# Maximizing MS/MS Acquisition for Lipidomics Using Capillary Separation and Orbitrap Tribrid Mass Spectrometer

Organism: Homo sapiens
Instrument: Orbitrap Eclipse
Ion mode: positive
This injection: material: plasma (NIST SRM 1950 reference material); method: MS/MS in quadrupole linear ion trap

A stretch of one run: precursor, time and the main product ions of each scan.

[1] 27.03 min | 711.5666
111.0360 (42)
184.0340 (874)
265.2331 (62)
348.0660 (42)
382.9610 (78)
424.9910 (40)
440.4100 (40)
467.0150 (64)
530.4821 (86)
570.4680 (99)
571.6700 (138)
572.5250 (1000)
573.4300 (60)
604.1050 (40)

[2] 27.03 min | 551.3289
327.1170 (38)
383.1910 (175)
439.2680 (523)
495.3040 (1000)

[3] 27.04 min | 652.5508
70.9730 (69)
79.0061 (85)
81.0311 (64)
135.0911 (64)
137.0751 (55)
184.0891 (50)
337.0890 (69)
337.3900 (88)
339.2420 (500)
552.7490 (65)
553.0880 (128)
584.6490 (54)
617.6340 (103)
652.5460 (1000)

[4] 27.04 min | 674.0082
184.0950 (348)
314.3290 (1000)
381.8570 (362)
396.7150 (291)
397.7480 (182)
423.7080 (321)
424.0420 (207)
465.9540 (268)
480.6981 (252)
507.9290 (409)
522.9720 (218)
549.9540 (726)
572.6791 (192)
582.0471 (213)

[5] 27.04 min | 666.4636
385.0470 (31)
440.3240 (39)
441.1490 (137)
442.2000 (82)
496.3340 (321)
497.3220 (956)
498.3060 (964)
542.4700 (78)
552.3850 (114)
553.3590 (592)
554.3431 (1000)
554.9501 (39)
609.5190 (139)
610.3920 (742)

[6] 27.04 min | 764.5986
147.0370 (49)
184.0850 (1000)
185.1160 (354)
186.0921 (361)
187.0000 (90)
287.2031 (48)
361.3270 (92)
387.2371 (150)
404.3230 (60)
495.3330 (65)
551.3330 (69)
607.5310 (82)
623.5460 (82)
705.4840 (60)

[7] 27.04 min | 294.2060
56.9871 (265)
101.0850 (55)
122.9850 (36)
123.9400 (103)
157.0270 (123)
161.0910 (347)
165.0220 (120)
170.9200 (58)
175.0341 (100)
179.0030 (34)
203.0940 (364)
221.1030 (1000)
277.2411 (62)

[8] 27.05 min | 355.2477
56.9841 (134)
72.9581 (544)
91.0120 (664)
95.1140 (51)
97.0730 (70)
193.1321 (39)
221.1500 (47)
231.1681 (44)
249.1500 (143)
266.9540 (42)
267.2870 (76)
268.9990 (127)
277.1850 (59)
284.9500 (1000)

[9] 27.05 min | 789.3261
86.0821 (47)
184.0280 (1000)
185.0490 (401)
186.0611 (279)
187.0590 (34)

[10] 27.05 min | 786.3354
87.8640 (122)
184.0060 (1000)
525.4360 (37)

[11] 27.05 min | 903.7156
119.0471 (100)
183.9700 (1000)
184.7811 (123)
301.3271 (74)
337.2451 (83)
339.3270 (78)
495.2080 (207)
570.4850 (116)
618.4010 (91)
626.5620 (87)
676.4080 (86)
763.1761 (117)
784.4590 (77)
786.3540 (75)

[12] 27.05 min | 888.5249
86.0480 (208)
184.0670 (1000)
185.0310 (116)
241.9200 (144)
285.9300 (91)
287.0370 (163)
502.2940 (688)
503.4150 (202)
506.2391 (171)
506.5520 (125)
507.4350 (113)
525.4230 (92)
629.7090 (191)
843.6290 (98)

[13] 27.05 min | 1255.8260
104.1160 (101)
184.0351 (1000)
265.0980 (131)
274.2801 (79)
282.1381 (163)
300.3440 (125)
570.2040 (100)
622.6820 (217)
623.0881 (88)
640.6790 (272)
641.0950 (118)
759.4400 (79)
760.7520 (88)
828.5450 (96)

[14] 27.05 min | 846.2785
184.0661 (1000)
185.0710 (100)
185.9801 (33)
284.9680 (87)
299.0001 (60)
355.0620 (228)
359.0220 (105)
371.1410 (42)
429.0680 (56)
665.5260 (38)

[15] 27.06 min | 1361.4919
104.0731 (1000)
532.8530 (562)
533.8370 (589)
546.7661 (846)
547.9390 (706)
574.7640 (495)
575.8940 (497)
589.0300 (967)
590.0031 (689)
634.8940 (593)
650.0140 (579)
675.8700 (517)
677.0831 (530)
786.2341 (550)

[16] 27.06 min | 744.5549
86.0920 (37)
184.0860 (1000)
185.0410 (131)
286.3030 (165)
605.6650 (156)

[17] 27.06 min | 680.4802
264.2071 (111)
495.2020 (35)
496.3300 (407)
497.3160 (381)
551.2620 (48)
552.2950 (328)
553.3691 (1000)
608.4641 (160)
609.4600 (902)
665.4980 (554)

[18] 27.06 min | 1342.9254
210.0180 (58)
383.2600 (54)
495.1830 (345)
551.3870 (721)
558.6560 (76)
562.8080 (62)
607.4290 (1000)
607.8220 (223)
616.9730 (91)
663.5171 (179)
690.8221 (54)
806.1030 (137)
817.4430 (64)
954.7010 (74)

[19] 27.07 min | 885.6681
104.1130 (72)
146.9310 (195)
147.9151 (58)
183.9841 (108)
317.0861 (46)
502.4160 (51)
502.9451 (57)
506.2170 (49)
680.5851 (126)
680.9770 (38)
701.5590 (77)
702.6030 (1000)
825.5970 (59)
826.6511 (344)

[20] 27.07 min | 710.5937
236.2731 (164)
264.2921 (1000)
282.3260 (81)
284.3030 (31)
530.6120 (101)
532.6490 (79)
548.6071 (76)
569.5970 (42)

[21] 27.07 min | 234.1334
54.9631 (166)
56.9650 (158)
82.9871 (114)
89.0511 (113)
99.0180 (61)
101.0100 (127)
111.0711 (427)
122.0920 (63)
128.9780 (84)
154.9731 (598)
173.0211 (1000)
199.0750 (123)
206.0970 (70)
217.0370 (834)

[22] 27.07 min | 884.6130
86.0221 (162)
104.0430 (48)
146.9131 (166)
184.1320 (67)
282.1100 (38)
284.0370 (52)
502.2681 (68)
506.2850 (57)
679.5710 (120)
701.6821 (1000)
702.2330 (31)
825.5521 (259)

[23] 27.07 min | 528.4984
56.9820 (44)
71.0060 (69)
85.0890 (111)
86.0040 (110)
88.9821 (55)
101.0981 (48)
102.1240 (1000)
104.0830 (321)
128.9500 (69)
183.9760 (469)
264.3031 (46)
457.3130 (39)
469.3981 (90)
510.3990 (108)

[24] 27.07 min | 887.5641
81.0421 (217)
109.1161 (252)
183.9950 (841)
267.8080 (280)
268.1620 (356)
269.1880 (259)
283.9391 (604)
285.0171 (554)
341.2840 (585)
341.7220 (211)
603.6540 (245)
604.5500 (403)
627.5651 (1000)
887.5650 (381)

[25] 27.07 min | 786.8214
87.0440 (249)
99.9180 (32)
183.8330 (1000)
502.4380 (52)
506.4771 (47)
524.4430 (113)
603.6030 (50)

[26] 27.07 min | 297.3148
54.9950 (485)
68.9840 (269)
73.0141 (327)
81.0410 (396)
83.0511 (208)
91.0260 (361)
95.0250 (146)
97.0591 (302)
224.9311 (231)
225.2321 (165)
226.0450 (146)
227.0181 (1000)
281.0500 (238)
283.1280 (244)

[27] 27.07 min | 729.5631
86.1121 (41)
184.1051 (1000)
264.2791 (212)
265.2411 (171)
549.5400 (84)
588.5931 (60)

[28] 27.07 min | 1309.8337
184.0680 (649)
203.8730 (178)
204.2400 (127)
236.2200 (128)
252.0410 (96)
264.2630 (1000)
506.3430 (145)
524.2750 (104)
525.3531 (170)
603.6620 (103)
786.5290 (131)
809.0420 (111)
897.4680 (174)
1088.8580 (130)

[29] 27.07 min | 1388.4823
492.8611 (193)
532.7781 (404)
565.0901 (197)
574.9711 (570)
588.9761 (191)
589.9560 (413)
591.7750 (193)
606.7031 (189)
616.9470 (1000)
633.9800 (267)
648.7040 (203)
676.0690 (398)
698.9310 (427)
726.8550 (280)

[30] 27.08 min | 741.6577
68.9250 (65)
81.0690 (61)
133.0290 (61)
135.0781 (62)
184.0641 (1000)
185.0300 (333)
186.1651 (122)
362.3930 (189)
363.3351 (142)
379.3600 (105)
452.7690 (84)
582.5290 (95)
600.4390 (342)
600.8331 (115)
